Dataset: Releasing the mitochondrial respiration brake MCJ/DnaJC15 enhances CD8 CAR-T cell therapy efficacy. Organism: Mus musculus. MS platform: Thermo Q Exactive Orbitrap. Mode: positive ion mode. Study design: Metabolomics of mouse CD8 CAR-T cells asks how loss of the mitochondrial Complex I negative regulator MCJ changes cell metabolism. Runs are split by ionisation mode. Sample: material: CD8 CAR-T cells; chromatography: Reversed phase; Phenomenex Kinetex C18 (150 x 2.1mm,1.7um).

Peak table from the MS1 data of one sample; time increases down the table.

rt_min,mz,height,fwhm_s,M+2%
0.82,110.020,1.0e6,3,-
0.82,179.990,1.6e5,8,-
0.82,125.003,1.6e5,10,-
0.82,150.058,1.4e5,3,-
0.82,116.976,1.2e5,12,-
0.82,195.968,5.7e4,10,-
0.82,331.598,4.2e4,5,-
0.82,227.201,4.0e4,6,-
0.82,542.069,3.9e4,4,-
0.82,157.999,9.3e4,8,-
0.82,177.958,6.8e4,12,-
0.82,333.565,4.2e4,4,-
0.82,164.030,4.1e4,8,-
0.82,344.541,4.0e4,4,-
0.82,160.055,4.0e4,9,-
0.83,198.025,5.0e5,2,-
0.83,86.097,1.1e5,2,-
0.83,199.029,4.7e5,8,-
0.83,200.021,3.9e4,2,-
0.84,106.992,2.6e5,26,-
0.84,297.242,5.7e4,64,-
0.84,140.054,4.7e4,2,-
0.84,209.981,4.3e4,6,-
0.84,111.020,6.9e5,4,-
0.84,159.006,5.4e5,9,-
0.84,122.019,2.8e5,50,-
0.84,148.019,9.3e5,8,-
0.84,110.522,1.1e5,4,-
0.84,161.050,6.8e4,17,-
0.85,330.984,8.2e4,8,-
0.85,171.102,3.7e4,3,-
0.85,99.512,9.6e5,2,-
0.85,338.102,2.2e5,3,-
0.85,87.004,2.1e5,44,-
0.85,171.034,1.9e5,9,-
0.85,175.018,1.6e5,11,-
0.85,364.065,6.9e4,4,-
0.85,113.017,5.2e4,7,-
0.86,139.050,6.1e5,3,-
0.86,199.996,1.9e5,7,-
